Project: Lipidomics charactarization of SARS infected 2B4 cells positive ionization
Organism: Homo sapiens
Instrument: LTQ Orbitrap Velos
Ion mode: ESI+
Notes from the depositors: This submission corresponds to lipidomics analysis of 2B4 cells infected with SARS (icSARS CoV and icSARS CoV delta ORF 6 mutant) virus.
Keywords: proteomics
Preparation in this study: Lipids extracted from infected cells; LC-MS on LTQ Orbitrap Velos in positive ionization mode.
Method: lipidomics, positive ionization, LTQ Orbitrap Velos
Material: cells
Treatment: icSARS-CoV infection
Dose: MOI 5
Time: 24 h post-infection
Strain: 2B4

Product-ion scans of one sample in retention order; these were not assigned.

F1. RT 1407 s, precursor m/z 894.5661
Product m/z	height
709.3521	100
765.3553	98
653.2435	43
747.4064	26
691.3702	12
708.6423	11
821.3259	9
803.4954	8
597.1857	8
859.5419	7
543.3215	6
709.9941	5
876.5549	4
599.3544	3
527.3350	3
635.3230	3
487.2197	2
766.4182	2
505.3062	2
506.2814	1
634.5082	1

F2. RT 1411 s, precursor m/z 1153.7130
Product m/z	height
1135.7151	100
862.5873	65
1118.4375	49
1136.5811	45
1038.6519	40
1090.9458	32
700.4901	30
682.7203	27
1020.4351	27
1127.0571	26
846.7022	25
852.5005	22
844.8049	22
520.5485	22
609.3745	21
791.4596	20
888.3353	20
1097.5856	19
742.4350	19
1131.1984	18
603.2363	17
538.6244	17
1094.3236	17
1137.5742	16
1050.5298	16
1009.7357	16
467.3772	15
1072.7019	15

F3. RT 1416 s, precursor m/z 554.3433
Product m/z	height
537.3256	100
295.1580	40
536.3266	15
344.1544	11
270.2346	11
372.2322	8
304.2426	7
413.2259	5
498.3126	5
508.3669	3
510.3983	2
169.0452	2
481.2945	2
183.0850	2
286.2878	2
155.0768	2
211.0754	2
288.2549	2
256.2674	2
439.3451	2
197.0945	1
267.1742	1
316.1958	1
225.1941	1
326.2269	1

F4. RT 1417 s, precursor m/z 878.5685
Product m/z	height
749.4291	100
693.3285	51
731.4510	33
787.4847	14
805.4023	14
860.5701	14
527.3749	11
843.5897	10
748.8052	10
637.3487	9
861.5613	9
675.3847	8
619.5550	6
583.4342	5
818.5005	3
844.5975	3
618.8246	2
471.3203	2
842.6951	2
282.9955	1
791.6277	1
819.4180	1
737.5991	1
581.2954	1
639.6108	1
679.5745	1
732.6307	1
641.4288	1

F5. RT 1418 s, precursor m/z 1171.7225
Product m/z	height
1153.8489	100
556.5515	93
1154.8595	66
718.6641	31
880.6356	18
538.6359	15
1070.8464	12
284.2747	9
1152.9825	9
1096.7235	9
1111.4740	8
1158.8409	7
1135.6576	7
1125.5812	7
1115.7268	6
816.4498	5
862.7437	5
467.4036	5
1110.2308	5
975.6359	5
1080.7166	5
1006.7382	4
612.5002	4
939.0062	4
863.5429	4
1090.7460	4
1143.3938	4
888.3878	4

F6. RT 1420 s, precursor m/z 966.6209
Product m/z	height
837.5014	100
893.5530	87
875.5579	43
819.4910	30
931.6211	23
949.7249	10
948.7410	2
671.4934	2
599.4388	2
876.1822	1
699.4971	1
838.4880	1

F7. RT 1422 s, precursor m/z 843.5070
Product m/z	height
339.2867	100
407.2520	92
505.2285	87
385.2705	61
120.9651	53
459.2441	40
184.0719	33
195.0014	13
361.2679	10
487.2180	9
283.0165	6
425.2621	5
441.2354	4
95.0849	3
176.9908	3
93.0692	3
121.1001	3
265.2512	3
107.0848	2
119.0845	2
185.0745	2
109.1002	2
133.0996	2
135.1155	2
131.0844	2
91.0536	1
149.1312	1
247.2401	1

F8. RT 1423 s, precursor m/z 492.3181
Product m/z	height
320.3285	100
338.3388	43
210.1836	14
418.3045	11
474.3300	10
211.1868	4
227.2100	3
155.0091	3
380.1673	2
436.2288	2
95.0850	2
305.1641	2
109.1003	2
283.2600	2
270.2762	2

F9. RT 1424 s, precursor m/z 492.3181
Product m/z	height
474.3291	100
338.3222	30
475.3127	24
436.2334	11
320.3171	3
210.1548	3
449.2836	3
418.2645	2
435.2439	2
456.3436	2
227.2560	1
305.0850	1

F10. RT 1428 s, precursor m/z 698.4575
Product m/z	height
625.4053	100
681.4611	71
518.5088	28
680.6026	22
536.4962	12
284.2333	12
607.4518	11
624.7653	10
663.4554	9
569.3916	7
600.5718	6
668.4620	5
564.4277	3
266.2398	3
638.4322	3
520.6248	2
689.8668	2
264.3289	2
506.5165	2
642.4521	2
682.6919	1
662.7070	1
557.4026	1
323.2041	1
513.3751	1
183.9891	1
311.3095	1
652.4711	1

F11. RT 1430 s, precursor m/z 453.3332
Product m/z	height
367.2460	100
397.2349	38
341.1803	16
415.2973	10
195.0804	9
435.3092	8
353.1846	7
416.2935	5
383.1867	4
369.2304	4
311.1845	3
340.1713	3
313.1846	3
352.1845	3
434.3277	2
417.3025	2
409.3950	2
327.1607	2
436.2935	2
382.2029	2
285.1126	2
351.2072	2
167.0891	2
138.9995	2
271.1476	2
149.0736	1
151.0884	1
411.0711	1

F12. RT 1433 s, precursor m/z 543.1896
Product m/z	height
526.1846	100
525.4925	42
487.2827	24
524.4517	14
486.3132	10
482.4104	10
507.3981	9
169.1077	9
534.5918	8
508.2692	8
339.9586	8
288.2374	7
283.1406	6
270.2132	6
498.5369	4
496.3448	4
481.3898	4
469.3021	4
221.0587	3
304.1892	3
473.3050	3
316.3318	3
513.4183	3
497.3881	3
499.4659	3
437.2687	2
526.8785	2
289.2446	2

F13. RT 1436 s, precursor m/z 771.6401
Product m/z	height
184.0719	100
195.0012	12
185.0760	9
440.0162	7
393.1885	7
646.8659	7
215.9097	7
510.8969	7
255.9767	6
271.1666	6
261.3258	6
327.9100	6
251.7584	6
543.5141	6
604.8769	6
574.3812	5
230.0600	5
270.2893	5
100.1165	5
506.9031	5

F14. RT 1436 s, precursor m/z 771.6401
Product m/z	height
753.4395	100
754.4513	73
184.0041	41
433.1892	35
459.1945	25
599.5012	25
461.2988	24
630.3741	23
432.2510	22
460.1835	22
673.5665	18
735.5159	18
408.2485	13
586.5102	13
711.4484	12
736.4995	12
637.4474	12
244.1845	11
678.6091	8
195.0239	8
434.3187	8
407.2119	8
638.5296	8
457.2054	7
361.2998	7
729.5577	7
364.1763	7
431.1727	7

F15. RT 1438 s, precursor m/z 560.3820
Product m/z	height
542.3563	100
543.3483	55
504.3156	30
177.0503	13
524.3526	9
471.2382	9
525.3565	9
419.4500	8
417.2184	8
486.3657	7
551.9282	6
522.4885	5
514.3318	5
503.4124	5
551.1648	4
315.2322	4
491.2216	4
490.3622	4
500.3712	4
396.1981	3
251.1734	3
515.2505	3
532.5464	3
487.3582	2
364.2818	2
235.1153	2
418.7232	2
397.2711	2

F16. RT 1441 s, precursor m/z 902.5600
Product m/z	height
884.5765	100
885.7146	22
642.6511	14
866.6718	11
717.5343	11
846.5759	10
603.7426	9
858.5026	8
341.3303	8
703.2628	7
685.5214	7
768.6741	6
403.7577	6
580.3842	6
868.6215	5
772.8973	5
706.2959	5
690.4675	5
184.1039	5
826.8238	5
829.3603	4
811.7382	4
687.7405	4
623.4584	4
681.5049	4
599.5078	4
872.5687	4
641.6152	4

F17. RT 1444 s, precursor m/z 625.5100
Product m/z	height
337.1808	100
625.5060	55
338.1920	44
281.1078	30
314.2542	25
339.2653	20
313.2628	17
341.2802	11
282.1052	11
315.2474	8
607.4282	8
368.2554	7
140.9915	6
237.0844	5
332.2690	5
239.1368	4
369.3139	4
569.4543	4
294.1767	4
171.0476	4
293.1759	4
129.0038	4
240.1698	4
169.0698	3
201.1198	3
183.0694	3
367.2585	3
267.2061	3

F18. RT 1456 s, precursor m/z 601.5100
Product m/z	height
314.2368	100
313.2388	57
315.2309	55
270.1839	8
269.1749	5
271.1764	4
203.1252	3
204.1176	3
583.3348	3
545.3414	2
344.2043	2
345.3103	2
368.2467	2
369.2556	2
288.1969	1
343.2403	1
312.2604	1

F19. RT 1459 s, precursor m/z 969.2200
Product m/z	height
595.1823	100
594.1797	40
613.1985	13
952.2918	10
339.9730	7
612.1674	4
595.8222	3
951.5174	3
340.9756	2
567.1531	2

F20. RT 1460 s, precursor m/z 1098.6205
Product m/z	height
833.4677	100
857.4484	37
549.2911	35
289.0934	15
793.3965	11
909.4521	10
573.2936	8
983.5179	8
1081.6099	7
777.3776	5
741.4125	4
965.5108	4
609.3444	3
265.0815	3
759.3474	2
493.3081	2
1080.4902	2
327.1652	2
792.7669	2
475.2595	1
1025.6216	1
989.5603	1
913.5032	1
457.3514	1
834.4189	1

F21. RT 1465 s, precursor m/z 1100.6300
Product m/z	height
835.5081	100
834.5126	61
859.5569	32
550.2984	28
1083.4701	27
551.4129	21
858.5060	19
833.4630	17
289.1175	15
549.3731	14
911.5231	11
290.1342	9
795.4868	9
985.6935	9
574.4703	8
779.5496	6
857.4767	6
984.9966	5
967.5598	5
743.4812	4
794.4847	4
1027.5220	4
910.6249	4
493.4505	3
611.3650	3
573.4464	3
266.1772	3
742.4796	3

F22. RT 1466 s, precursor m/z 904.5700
Product m/z	height
886.5898	100
286.9974	79
887.7355	31
888.7790	18
868.6470	15
640.5858	13
287.8848	12
850.3168	12
648.4100	11
668.4864	10
625.5483	10
874.5042	8
646.6688	7
763.5705	7
708.4719	7
605.5370	7
844.4936	6
630.5270	6
626.6085	6
705.5769	6
899.0428	6
786.8583	5
832.6348	5
872.6135	5
889.9347	5
859.4928	4
778.6450	4
784.5790	4

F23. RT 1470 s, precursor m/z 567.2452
Product m/z	height
550.1764	100
321.9894	18
211.1463	18
279.1131	3
548.7078	2
511.3038	2
497.4240	1
280.1530	1
270.3094	1

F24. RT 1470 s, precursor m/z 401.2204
Product m/z	height
345.1316	100
383.2743	7
345.7370	5
289.1107	2
365.3468	1
219.1038	1

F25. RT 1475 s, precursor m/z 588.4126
Product m/z	height
132.0768	100
571.3248	32
570.3793	22
392.2602	10
532.4037	10
553.4260	8
314.3057	6
342.2821	4
552.5289	4
341.3263	4
313.3079	3
579.5471	3
475.3520	2
425.4071	2
270.2982	2
447.4456	2
544.5560	2
299.2450	2
332.3140	2
572.0153	2
556.2745	1
448.2919	1
327.1969	1
580.4287	1
445.2634	1
516.3308	1
454.5065	1
441.4876	1

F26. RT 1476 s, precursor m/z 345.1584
Product m/z	height
298.2478	100
299.2650	56
289.1046	27
288.2540	19
327.3034	6
326.2809	6
283.2170	3
270.2369	2
233.0508	2
313.1675	2
88.0524	1

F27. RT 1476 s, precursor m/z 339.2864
Product m/z	height
265.2379	100
339.2913	66
283.1433	58
247.2290	53
321.2643	42
135.0526	22
95.0965	20
121.0628	19
109.0742	19
81.0924	17
149.1107	17
282.1478	14
323.1804	14
97.1097	13
163.1229	12
123.0811	12
177.1351	11
303.2513	10
83.1167	10
165.1497	9
137.0545	8
111.0919	8
324.1891	7
311.2306	7
191.1475	7
151.1194	7
107.1033	6
227.0992	5

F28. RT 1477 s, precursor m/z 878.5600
Product m/z	height
860.5669	100
861.6164	27
510.4203	27
594.4446	23
844.6227	21
712.3699	20
842.6240	19
184.0226	17
693.5518	14
843.6287	14
621.6144	13
286.9755	13
618.5909	13
579.5507	10
640.5061	10
850.6342	9
749.4109	9
791.6045	9
599.6526	8
834.7065	7
862.9067	6
679.6752	6
818.7504	6
536.2507	6
600.5930	6
748.4552	6
654.5662	6
731.4711	6

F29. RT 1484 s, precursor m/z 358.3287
Product m/z	height
358.3320	100
298.2732	55
272.2519	22
302.1769	11
340.2654	9
87.0232	7
270.3305	3
341.2015	2
301.1956	2
316.2586	2
284.1645	1
330.3096	1
296.3482	1
273.2391	1
114.9946	1
232.0866	1
312.1153	1
148.0615	1
288.1997	1
322.3321	1
238.0954	1

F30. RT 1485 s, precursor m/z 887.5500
Product m/z	height
184.0718	100
283.0167	15
627.5182	11
370.2794	5
185.0753	5
369.2719	3
341.2997	3
620.4778	3
328.9642	3
525.7108	3
511.3483	3
582.6782	3
434.3224	2
882.3941	2
365.2320	2
197.9104	2
92.0102	2

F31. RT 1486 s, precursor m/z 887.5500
Product m/z	height
627.5391	100
626.5456	22
869.6088	19
625.5900	15
887.5464	13
851.5452	4
370.2653	3
870.6298	3
282.9633	3
183.9989	3
858.5660	3
702.6840	3
563.3459	2
369.3523	2
831.5453	2
583.3956	2
852.5876	2
341.2097	2
857.6298	2
605.5294	2
371.3199	2
339.3787	1
805.5391	1
343.2499	1
868.9627	1
843.7321	1
841.5690	1
628.5587	1

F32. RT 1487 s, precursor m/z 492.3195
Product m/z	height
475.3016	100
474.3337	78
436.2264	38
270.2212	20
338.3162	17
435.2701	7
483.5457	6
249.1818	5
456.3262	4
210.1305	4
418.2198	4
332.3738	3
419.2614	3
324.2358	3
449.3221	3
457.3365	2
464.4857	2
320.2852	2
380.2477	2
227.1638	2
432.3483	2
454.3883	2
316.3573	2
310.2388	1
422.2479	1
211.1154	1
358.3054	1
260.2505	1

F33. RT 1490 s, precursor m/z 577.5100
Product m/z	height
265.2044	100
239.1813	67
559.3898	56
321.2327	43
521.3431	35
503.4675	32
560.3687	27
247.1941	26
237.1463	23
314.2361	22
320.2664	18
315.2339	16
341.3477	13
313.2398	13
135.0687	13
270.2512	12
419.2434	11
165.1722	11
238.1881	11
569.1362	10
149.0997	10
266.2652	10
267.2318	10
137.1216	10
264.2230	10
475.3063	9
151.1696	9
123.0661	9

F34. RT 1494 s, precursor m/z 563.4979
Product m/z	height
251.1891	100
239.1617	51
545.3950	41
507.3233	34
489.3997	25
265.1957	23
233.1910	20
307.2097	19
475.2763	14
225.1693	13
135.0217	11
237.1570	11
546.4116	11
419.2192	10
339.2519	10
527.3998	10
149.0792	9
151.1384	9
137.0520	9
221.1135	9
313.2817	8
123.0338	8
121.0407	7
247.1804	7
321.2423	6
253.2212	6
493.1886	5
163.1126	5

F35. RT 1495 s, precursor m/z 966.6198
Product m/z	height
897.6196	100
819.5370	96
841.5572	92
931.6176	85
837.4725	76
781.4525	70
859.5272	43
545.3547	42
803.4753	40
875.5374	36
763.4020	34
785.4496	30
639.4719	25
893.6350	22
948.6514	21
725.4551	21
259.1867	18
489.3095	17
527.3522	17
915.7549	16
637.3982	14
707.3984	12
903.6993	11
930.6657	11
583.4283	10
836.8458	10
747.4871	10
949.7017	8

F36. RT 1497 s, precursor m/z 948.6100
Product m/z	height
931.6901	100
763.4552	23
819.3922	21
930.6780	12
707.3020	7
875.6760	6
341.3182	5
385.4188	5
913.6504	4
892.5765	4
801.5063	4
688.5573	3
745.5103	3
309.2232	2
679.4889	2
397.2399	2
485.3013	2
265.2001	2
904.6996	2
441.2562	2
651.3303	2
799.7242	2
857.6138	2
902.5815	2
932.6893	2
529.4555	2
617.4975	2
791.5613	2

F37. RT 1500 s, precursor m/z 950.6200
Product m/z	height
933.7188	100
932.7041	86
821.5197	45
765.4554	34
890.7680	32
417.4824	26
915.6822	21
476.3214	18
690.5848	16
807.5973	15
363.1000	14
894.3660	14
803.6129	13
875.6484	13
877.4304	12
906.2435	11
235.1369	9
707.4283	8
914.6699	8
764.4069	8
606.3779	8
634.3525	7
863.7123	6
681.5493	6
313.3769	6
596.4383	6
889.7953	5
476.9507	5

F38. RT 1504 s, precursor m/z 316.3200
Product m/z	height
298.2733	100
297.2813	90
296.2756	9
270.1956	6
260.1407	3
106.0417	3
259.1694	2

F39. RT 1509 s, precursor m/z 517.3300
Product m/z	height
460.3053	100
461.2489	81
459.3293	14
404.2167	7
405.2189	5
461.8545	3
403.2188	2

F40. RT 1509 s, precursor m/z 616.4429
Product m/z	height
598.3395	100
599.3838	62
607.3861	61
329.2439	53
328.2119	32
581.4221	31
608.1613	30
580.3331	27
560.3583	27
515.3195	26
327.2549	22
298.2357	15
572.2559	15
341.2990	14
342.3960	13
573.3447	13
570.4115	12
270.2463	10
606.7371	9
395.3894	9
330.2810	9
542.7855	8
343.3011	7
364.2661	7
472.1216	7
385.4320	7
578.3974	7
271.2658	6

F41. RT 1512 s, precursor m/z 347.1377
Product m/z	height
291.0757	100
347.1379	41
197.0347	20
215.0450	4
179.0242	1

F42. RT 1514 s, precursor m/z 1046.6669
Product m/z	height
1028.6222	100
1029.2631	69
1046.6536	60
272.2917	50
1000.9092	31
1011.4897	26
973.8018	23
999.0944	20
990.4573	20
986.5272	18
762.5870	17
1029.9569	17
717.1620	16
962.5246	16
302.2352	15
961.5234	13
833.4308	13
804.5139	12
977.4444	12
955.6038	12
834.7551	12
749.4196	11
1002.2337	11
603.4996	11
837.6496	11
825.7143	11
339.3109	10
390.3275	10

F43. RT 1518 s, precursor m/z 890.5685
Product m/z	height
872.5877	100
631.5297	30
609.5758	21
855.5038	19
873.5372	18
705.6326	15
505.3018	15
506.3250	12
854.5102	10
630.5484	10
283.0980	9
834.5513	9
861.6339	8
566.4847	8
649.4837	7
761.5891	7
548.7033	7
817.4429	6
599.5239	4
844.5524	4
286.9935	4
555.3635	4
629.6352	4
831.5980	3
184.0126	3
792.6198	3
606.2972	3
613.4821	3

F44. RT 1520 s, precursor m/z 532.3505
Product m/z	height
420.1973	100
364.1674	35
419.1921	31
363.1624	20
363.1400	19
119.0847	17
476.2554	16
270.2763	16
291.1936	15
476.3556	11
308.1102	10
362.1579	8
418.2206	8
268.2618	7
307.1034	7
289.1783	6
213.0288	6
442.8474	5
276.8743	4
253.1913	4
419.2385	4
314.3051	4
176.1171	4
360.9366	4
180.8000	3
243.8493	3
380.4351	3
120.8404	3

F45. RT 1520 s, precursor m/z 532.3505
Product m/z	height
476.2445	100
475.2446	20
515.3026	14
514.3798	12
474.2892	5
420.2291	5
497.3495	4
513.4891	4
477.2556	4
419.2585	3
291.1599	3
486.4458	2
391.2696	2
268.2788	2
270.2119	1
485.3132	1
496.3741	1
473.3423	1
418.2369	1
487.3324	1
288.2280	1

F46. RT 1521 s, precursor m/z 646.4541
Product m/z	height
628.5650	100
590.3303	64
629.4203	63
132.0342	62
646.4628	52
611.1892	49
627.6923	30
437.3400	24
637.4299	21
573.2214	14
638.1466	13
586.2800	12
419.3653	12
612.0058	11
503.3396	10
566.2865	10
505.4319	10
424.3141	9
184.0481	8
420.2917	8
616.0928	8
572.1134	7
602.4747	7
591.2472	7
593.4642	7
342.2961	7
548.5087	7
483.3005	6

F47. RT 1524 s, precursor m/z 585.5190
Product m/z	height
269.1917	100
203.0875	26
281.1817	24
299.2730	21
287.1985	18
298.1649	14
271.2093	12
353.2689	11
225.1854	11
529.2897	10
567.4009	10
297.1179	10
185.0697	8
171.0570	8
157.0060	7
213.0931	7
343.2217	7
201.0770	6
263.2140	6
187.1382	6
199.0883	6
131.0079	6
241.1280	6
159.0314	5
421.3424	4
227.1432	4
141.1257	4
169.1120	4

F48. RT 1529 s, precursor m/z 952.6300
Product m/z	height
823.4899	100
767.4406	58
822.5272	40
766.4702	28
805.4912	26
711.3440	16
879.5624	15
917.6502	14
749.4131	9
710.3935	8
861.5300	8
804.5263	7
765.4292	5
878.7413	5
821.4991	4
934.7571	3
748.4747	3
709.4261	3
935.5684	3
692.5126	2
899.6459	2
860.6768	2
601.3710	1
693.5276	1
657.4778	1
859.9084	1
843.5829	1

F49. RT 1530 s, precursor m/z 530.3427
Product m/z	height
513.2931	100
474.2806	65
473.2780	43
512.3939	31
475.2456	27
389.2438	13
511.4801	9
270.2481	5
514.0096	5
409.2639	5
408.3365	4
456.2649	4
417.2131	3
418.2439	3
484.3815	3
457.3342	2
271.2683	2
419.1931	2
122.0525	2
288.2859	2
495.3529	2
494.3677	2
470.3846	2
485.3004	2
243.2007	2
455.3682	2
404.2574	2
447.1996	1

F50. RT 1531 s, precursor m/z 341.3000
Product m/z	height
285.1985	100
267.2379	38
97.1028	21
95.0815	19
266.2424	17
109.0854	16
81.0836	14
123.0759	13
284.1582	11
83.0913	10
111.0954	10
249.2501	10
248.2412	9
137.0977	9
323.2500	8
151.0929	5
265.2379	5
285.9241	5
125.0867	5
165.1409	4
177.0909	4
247.2977	3
135.0706	3
229.0864	3
179.1690	3
149.1579	3
121.0763	3
313.2573	3

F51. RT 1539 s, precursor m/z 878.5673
Product m/z	height
860.5648	100
568.3416	75
861.5703	42
842.7158	26
818.5426	25
184.0223	23
737.5641	14
843.6231	13
834.6685	13
822.6676	12
749.4980	11
550.2407	11
693.4827	10
577.4744	10
603.6469	10
862.9597	9
579.5796	9
712.4752	8
640.4646	8
300.9449	8
832.6599	7
510.5369	7
652.4460	7
618.6061	7
791.5182	7
605.7482	7
771.7360	6
806.6024	6
